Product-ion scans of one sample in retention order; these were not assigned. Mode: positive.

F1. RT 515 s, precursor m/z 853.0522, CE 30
Product m/z	I
91.0541	2
93.0696	2
95.0852	1
105.0697	1
107.0855	2
117.0696	1
119.0851	1
121.1008	2
131.0852	1
146.9816	64
184.0732	3
363.2881	4
487.2210	4
491.2541	2
647.5024	7
648.5046	3
669.4851	100
670.4882	46
670.6371	1
793.4765	21
794.4813	11

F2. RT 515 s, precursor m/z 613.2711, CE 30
Product m/z	I
86.4392	87
97.0420	83
98.1200	100
108.0920	80

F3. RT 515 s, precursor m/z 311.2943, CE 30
Product m/z	I
64.6198	83
76.8247	89
104.6216	88
113.0601	100

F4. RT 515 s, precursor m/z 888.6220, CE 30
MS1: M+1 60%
Product m/z	I
119.0861	2
124.9998	2
184.0732	100
185.0763	1
640.6621	1
830.5585	4

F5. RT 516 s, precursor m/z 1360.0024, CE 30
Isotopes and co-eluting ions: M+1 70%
Product m/z	I
184.0733	100
185.0777	3
340.8938	3
345.2188	3
426.2664	3
839.8183	3

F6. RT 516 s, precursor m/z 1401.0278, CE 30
Product m/z	I
184.0734	100
185.0767	17
186.0769	9
264.1449	11
590.2841	11

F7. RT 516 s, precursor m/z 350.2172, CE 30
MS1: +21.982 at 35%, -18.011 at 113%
Product m/z	I
53.6130	94
56.3664	94
64.6391	79
65.5697	100
74.1967	94
117.1990	89
149.0223	89

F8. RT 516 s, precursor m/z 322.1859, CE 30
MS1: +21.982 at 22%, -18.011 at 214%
Product m/z	I
125.2707	100
130.2661	94
211.4559	94

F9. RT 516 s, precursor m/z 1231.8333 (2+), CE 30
Product m/z	I
184.0738	100
214.3019	33
326.6911	28
843.1631	33
852.5568	37
2024.6709	37

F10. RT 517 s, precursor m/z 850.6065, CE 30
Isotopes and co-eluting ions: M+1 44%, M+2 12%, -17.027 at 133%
Product m/z	I
161.9120	2
184.0731	100
687.0737	2
792.5511	3

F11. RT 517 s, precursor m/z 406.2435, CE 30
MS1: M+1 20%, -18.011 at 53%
Product m/z	I
86.7012	97
114.4942	79
123.0798	95
314.6732	100
367.3258	75

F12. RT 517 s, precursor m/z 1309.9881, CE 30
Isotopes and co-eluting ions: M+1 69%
Product m/z	I
184.0732	100
189.1052	3
465.7376	3
667.5880	3
742.5400	13

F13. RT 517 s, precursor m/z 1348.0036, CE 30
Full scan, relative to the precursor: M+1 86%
Product m/z	I
184.0731	100
185.0777	11
341.8221	6
781.5434	6

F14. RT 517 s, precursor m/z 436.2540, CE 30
Product m/z	I
99.0440	54
149.0230	100
185.1657	45
219.8882	47
422.3655	45

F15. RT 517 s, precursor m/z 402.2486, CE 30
Product m/z	I
57.0806	75
102.1276	96
123.0801	100
210.9737	70

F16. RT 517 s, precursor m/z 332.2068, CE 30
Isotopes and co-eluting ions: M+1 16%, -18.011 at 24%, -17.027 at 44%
Product m/z	I
62.7983	76
81.7578	52
93.2271	63
93.2660	66
96.8846	66
107.3419	55
129.6329	59
169.0859	100
221.7115	69
290.0502	59

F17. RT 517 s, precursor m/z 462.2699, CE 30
Product m/z	I
83.0327	94
88.1121	100
111.0429	89
253.9837	95

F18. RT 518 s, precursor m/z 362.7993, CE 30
Product m/z	I
74.0960	78
99.0442	100
102.0912	82
115.0756	81
127.0522	66

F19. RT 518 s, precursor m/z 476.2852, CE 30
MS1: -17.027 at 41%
Product m/z	I
58.6040	83
88.1119	96
88.5283	84
136.2906	92
404.2512	99
422.6215	100
465.9551	85

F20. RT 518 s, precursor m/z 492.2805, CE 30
Product m/z	I
71.6565	71
93.8426	66
100.4734	64
102.1276	100
383.5906	64

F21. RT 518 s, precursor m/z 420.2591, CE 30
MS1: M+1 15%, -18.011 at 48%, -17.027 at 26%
Product m/z	I
54.1838	76
59.6920	100
63.8962	88
98.9348	95
118.8693	92
127.5634	85
128.2305	80
158.7403	85
339.5025	80

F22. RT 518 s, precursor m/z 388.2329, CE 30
Product m/z	I
62.3818	19
65.1714	21
80.1199	19
82.7127	19
88.1122	100
95.9158	26
153.9317	22

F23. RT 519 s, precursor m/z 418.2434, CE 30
Product m/z	I
75.1369	73
88.1120	100
106.3386	84
165.0365	77
409.9772	74

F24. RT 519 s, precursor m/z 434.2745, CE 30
Product m/z	I
99.9542	89
138.9094	94
149.9043	94
182.2047	100

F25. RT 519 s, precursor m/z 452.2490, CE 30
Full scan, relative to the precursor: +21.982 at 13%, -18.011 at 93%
Product m/z	I
133.0858	100
152.8344	68
267.1035	89
446.4499	69

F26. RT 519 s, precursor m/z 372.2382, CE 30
Product m/z	I
88.1120	100
152.1312	36
155.0975	36
156.1087	36

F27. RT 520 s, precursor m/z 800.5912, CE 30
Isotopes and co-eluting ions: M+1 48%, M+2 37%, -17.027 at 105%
Product m/z	I
184.0731	100
184.0931	5
201.1208	3
478.6785	3
629.2236	3
742.5496	3

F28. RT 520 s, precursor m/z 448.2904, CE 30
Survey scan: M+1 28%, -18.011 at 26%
Product m/z	I
70.5736	23
88.1117	100
99.2641	19
101.4644	19
112.1475	21
327.5013	22

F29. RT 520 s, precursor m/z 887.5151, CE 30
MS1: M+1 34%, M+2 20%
Product m/z	I
95.8853	4
119.0853	100
120.0893	12
135.0806	4
150.1814	4
184.0737	18
427.2503	35
428.2535	50
460.5561	5
731.7318	4

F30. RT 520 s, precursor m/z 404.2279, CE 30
Product m/z	I
71.0044	82
79.0701	79
88.1121	92
104.9864	78
203.0415	73
238.8375	100
239.2436	77
280.9831	82

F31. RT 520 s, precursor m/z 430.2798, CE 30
Product m/z	I
86.0439	34
88.1120	100
227.8344	32
240.2891	46
306.9357	35
334.2405	37
337.7544	45

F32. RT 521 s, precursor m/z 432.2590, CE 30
Product m/z	I
55.7510	53
71.6844	56
88.1120	100
150.6151	56
204.5297	60
252.2651	52

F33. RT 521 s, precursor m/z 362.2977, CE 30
Product m/z	I
51.0816	58
74.0960	56
88.9895	54
97.0639	56
99.0436	100

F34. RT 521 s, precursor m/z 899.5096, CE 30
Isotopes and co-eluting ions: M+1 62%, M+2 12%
Product m/z	I
99.6838	26
138.7672	23
184.0735	100
611.0731	23
670.4337	26

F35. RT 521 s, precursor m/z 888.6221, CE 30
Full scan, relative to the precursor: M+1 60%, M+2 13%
Product m/z	I
119.0854	40
120.0894	12
184.0732	100
360.6986	4
428.2536	15
429.2515	16

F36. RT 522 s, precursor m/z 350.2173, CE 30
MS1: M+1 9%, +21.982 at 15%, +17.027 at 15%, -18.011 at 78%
Product m/z	I
60.9206	93
65.3384	88
99.1655	92
112.1929	87
115.7933	94
127.6822	100
173.6771	90
209.0790	97

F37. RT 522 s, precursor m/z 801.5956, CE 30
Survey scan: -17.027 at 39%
Product m/z	I
86.0966	28
146.9817	78
184.0735	85
220.1002	6
295.0051	7
337.2969	6
437.9134	6
500.3062	6
597.4922	22
619.4688	100
743.4564	34

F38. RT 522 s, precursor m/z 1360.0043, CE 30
Product m/z	I
184.0734	100
307.1679	19

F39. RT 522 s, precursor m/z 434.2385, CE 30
Product m/z	I
88.1119	100
137.9646	52
176.9210	59
192.8232	57
423.9887	54

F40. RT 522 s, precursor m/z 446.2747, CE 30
Product m/z	I
57.9893	44
72.0527	52
88.1121	100
157.2005	46
202.9932	48
221.8086	43
328.2840	42

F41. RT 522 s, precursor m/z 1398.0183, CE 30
Product m/z	I
184.0739	100
353.2094	70
410.3160	69
501.8454	77
600.3953	84

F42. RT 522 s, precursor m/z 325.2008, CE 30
Product m/z	I
53.0263	82
60.5548	100
100.5228	88
123.0800	89
153.8235	85

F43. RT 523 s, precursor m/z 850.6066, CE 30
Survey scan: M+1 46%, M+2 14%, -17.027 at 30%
Product m/z	I
109.8701	1
174.1368	2
184.0733	100
431.7943	2
792.5548	7

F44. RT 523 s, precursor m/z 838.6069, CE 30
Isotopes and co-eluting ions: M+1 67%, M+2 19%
Product m/z	I
104.1072	2
184.0731	100
214.8370	2
275.0959	2
780.5562	7

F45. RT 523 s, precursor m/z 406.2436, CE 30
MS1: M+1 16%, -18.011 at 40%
Product m/z	I
59.7014	74
82.8901	69
88.1121	100
100.6221	66
103.4373	67
127.3909	69
306.7497	75

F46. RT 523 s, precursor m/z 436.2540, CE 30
Product m/z	I
53.8974	24
77.0952	22
127.0281	27
133.0123	26
149.0234	100

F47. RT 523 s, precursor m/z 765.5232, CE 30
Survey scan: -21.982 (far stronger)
Product m/z	I
86.0964	12
122.1006	11
123.1178	10
146.9818	41
184.0733	100
284.1974	11
582.4601	31
597.4922	11
602.6070	12
765.5218	18

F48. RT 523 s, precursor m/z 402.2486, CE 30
Product m/z	I
53.5038	46
54.7416	53
79.4954	56
88.1120	100
100.1306	51
108.5045	52
290.7917	60

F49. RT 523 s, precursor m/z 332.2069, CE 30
Product m/z	I
88.1120	100
138.9776	47
181.1901	49
261.7946	55
281.2775	56

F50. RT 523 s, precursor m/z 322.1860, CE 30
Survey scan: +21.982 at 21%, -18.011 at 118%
Product m/z	I
63.6056	71
76.4842	100
93.9310	71
157.5564	82
218.1084	79

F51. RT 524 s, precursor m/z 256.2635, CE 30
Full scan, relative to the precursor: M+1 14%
Product m/z	I
53.7755	14
111.0439	19
115.4625	13
124.3334	15
256.2631	100

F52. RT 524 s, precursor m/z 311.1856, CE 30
Product m/z	I
56.9737	88
59.3544	95
69.2001	100
86.9448	94
302.8166	92

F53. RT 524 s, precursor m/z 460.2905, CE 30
Product m/z	I
50.9223	55
53.9740	56
77.9595	60
159.0658	67
383.3176	100
408.9727	62

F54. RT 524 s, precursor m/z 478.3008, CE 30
Product m/z	I
54.6213	28
88.1118	100
123.5367	28
136.0026	36
157.0547	33

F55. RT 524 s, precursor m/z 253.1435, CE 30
Product m/z	I
95.7563	97
132.1355	85
167.0083	100

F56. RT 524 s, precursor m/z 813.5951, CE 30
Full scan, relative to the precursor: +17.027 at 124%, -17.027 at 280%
Product m/z	I
86.0962	28
116.0469	4
146.9816	65
184.0730	39
325.2748	5
609.4898	8
631.4694	100
755.4611	21

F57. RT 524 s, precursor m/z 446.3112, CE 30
Product m/z	I
50.7512	52
59.5342	51
88.1120	100
102.1275	71
347.1906	53

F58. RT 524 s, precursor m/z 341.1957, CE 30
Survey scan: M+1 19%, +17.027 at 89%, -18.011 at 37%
Product m/z	I
207.2997	89
209.6818	100
218.3499	96

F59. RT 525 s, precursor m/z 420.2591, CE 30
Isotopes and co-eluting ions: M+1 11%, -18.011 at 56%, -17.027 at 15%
Product m/z	I
70.9204	87
87.9705	83
104.0909	83
249.1435	94
368.9903	100

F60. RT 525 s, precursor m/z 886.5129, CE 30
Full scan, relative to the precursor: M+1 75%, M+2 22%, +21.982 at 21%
Product m/z	I
96.0104	8
119.0852	100
184.0736	36
268.9836	8
427.2511	66
447.7233	8
571.2892	9

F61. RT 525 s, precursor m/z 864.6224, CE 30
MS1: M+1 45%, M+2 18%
Product m/z	I
161.1345	2
184.0731	100
290.8286	2
371.9396	2
480.1069	2
541.2234	2
789.6491	2
806.5678	5
835.9144	2

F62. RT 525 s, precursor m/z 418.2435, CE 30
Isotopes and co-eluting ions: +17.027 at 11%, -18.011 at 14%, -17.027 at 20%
Product m/z	I
88.1119	100
158.7989	64
248.7704	72
252.8534	51

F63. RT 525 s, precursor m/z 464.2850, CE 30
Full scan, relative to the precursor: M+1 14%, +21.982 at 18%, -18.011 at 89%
Product m/z	I
67.0127	63
88.1121	81
155.9454	60
220.9559	59
264.7951	65
361.0295	100
455.9210	71

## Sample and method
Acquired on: Thermo Orbitrap ID-X Tribrid
This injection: method: positive mode lipidomics, C18; run type: pooled QC; chromatography: Reversed phase; Thermo Accucore Vanquish C18+ UHPLC (100 x 2.1mm, 1.5um); material: Worms
Dataset: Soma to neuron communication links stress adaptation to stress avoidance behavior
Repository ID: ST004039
